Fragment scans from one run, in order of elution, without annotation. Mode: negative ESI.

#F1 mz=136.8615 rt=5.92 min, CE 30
136.8613|1000, 79.7484|25, 57.2718|25, 81.0195|24, 104.3891|22, 89.6467|22, 70.3396|21, 87.5540|21

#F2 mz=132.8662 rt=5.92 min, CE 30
132.8662|1000, 65.0153|8

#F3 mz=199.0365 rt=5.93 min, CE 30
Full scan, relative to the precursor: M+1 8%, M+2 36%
154.9977|1000, 117.0177|940, 63.9358|871, 173.0394|825

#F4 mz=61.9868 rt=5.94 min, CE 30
61.9868|1000

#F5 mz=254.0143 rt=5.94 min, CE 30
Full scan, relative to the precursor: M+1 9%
61.9868|1000

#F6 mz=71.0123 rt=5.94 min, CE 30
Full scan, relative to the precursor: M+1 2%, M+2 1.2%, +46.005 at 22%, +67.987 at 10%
71.0122|1000, 53.0017|104, 68.9965|43, 66.9241|23

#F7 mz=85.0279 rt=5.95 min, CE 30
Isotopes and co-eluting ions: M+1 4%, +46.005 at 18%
72.6295|1000

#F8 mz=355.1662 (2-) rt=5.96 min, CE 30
267.1509|1000, 535.3076|983, 113.0229|583, 85.0280|297, 267.6528|142, 59.0124|137, 410.0580|80, 71.0123|76,
310.4513|76, 536.3112|73, 67.7055|72, 408.4181|72, 204.7288|71, 330.4229|71

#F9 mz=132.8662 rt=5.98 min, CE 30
132.8662|1000, 115.0020|16, 55.6410|11

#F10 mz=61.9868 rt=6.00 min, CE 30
61.9868|1000

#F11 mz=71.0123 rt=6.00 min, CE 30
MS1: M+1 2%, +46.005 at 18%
71.0123|1000, 53.0017|132, 58.8751|27, 67.7098|21

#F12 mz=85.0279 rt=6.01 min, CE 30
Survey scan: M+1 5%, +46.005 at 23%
55.0175|1000, 53.1301|920, 75.3039|856, 58.6780|851, 77.1052|846

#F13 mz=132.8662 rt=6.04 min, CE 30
132.8662|1000, 72.9915|17, 75.0070|15, 115.0015|15, 91.9638|11, 98.9750|11

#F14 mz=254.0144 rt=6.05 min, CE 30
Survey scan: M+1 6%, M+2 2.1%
61.9868|1000

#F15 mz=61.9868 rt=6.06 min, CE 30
61.9868|1000

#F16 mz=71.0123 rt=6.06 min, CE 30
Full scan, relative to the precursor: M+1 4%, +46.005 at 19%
71.0123|1000, 53.0016|139

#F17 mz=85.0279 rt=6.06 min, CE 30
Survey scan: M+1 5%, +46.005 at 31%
70.9449|1000, 55.6944|852, 58.9248|800

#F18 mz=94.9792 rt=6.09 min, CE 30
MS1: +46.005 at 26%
94.9791|1000, 79.9557|618, 76.9683|72

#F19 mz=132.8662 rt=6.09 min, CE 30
132.8662|1000, 75.0070|12

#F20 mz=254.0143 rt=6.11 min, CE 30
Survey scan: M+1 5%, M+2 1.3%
61.9868|1000, 199.9379|86

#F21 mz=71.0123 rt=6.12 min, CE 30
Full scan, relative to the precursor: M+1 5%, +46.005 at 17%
71.0122|1000, 53.0018|110, 66.3711|29, 54.3961|26, 65.6870|24

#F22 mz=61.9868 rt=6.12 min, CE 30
61.9868|1000, 52.9441|6

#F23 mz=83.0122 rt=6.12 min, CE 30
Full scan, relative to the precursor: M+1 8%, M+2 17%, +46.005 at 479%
55.0175|1000, 83.0122|815, 79.3551|528

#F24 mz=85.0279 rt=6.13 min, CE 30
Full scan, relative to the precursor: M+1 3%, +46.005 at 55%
71.8333|1000, 75.8377|929, 73.2831|872, 58.3363|844, 55.8868|800

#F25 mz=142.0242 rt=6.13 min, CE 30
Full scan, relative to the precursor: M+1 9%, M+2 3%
55.7363|1000

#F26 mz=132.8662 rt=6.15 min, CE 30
132.8662|1000, 72.9909|13, 72.2115|11, 54.5001|10, 101.2296|10, 75.0071|10

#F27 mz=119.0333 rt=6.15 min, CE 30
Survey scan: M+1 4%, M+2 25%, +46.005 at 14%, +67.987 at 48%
71.0122|1000, 50.3314|389

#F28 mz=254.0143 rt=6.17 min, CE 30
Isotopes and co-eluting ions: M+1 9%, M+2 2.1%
61.9868|1000

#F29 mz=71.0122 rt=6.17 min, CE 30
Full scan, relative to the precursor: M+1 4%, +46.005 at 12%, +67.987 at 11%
71.0122|1000, 53.0016|123

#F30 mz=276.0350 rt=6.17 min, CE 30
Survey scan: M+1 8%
84.0076|1000, 142.9961|210, 99.0072|199, 64.9551|145

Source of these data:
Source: Homo sapiens
MS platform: Thermo Q Exactive Plus Orbitrap
Study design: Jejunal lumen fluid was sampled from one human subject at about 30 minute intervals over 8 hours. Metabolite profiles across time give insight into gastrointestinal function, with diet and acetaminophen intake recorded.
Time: time point 5
Method: HILIC, negative mode
Material: jejunum lumen supernatant
Sample: factor: Time point 5
Dataset: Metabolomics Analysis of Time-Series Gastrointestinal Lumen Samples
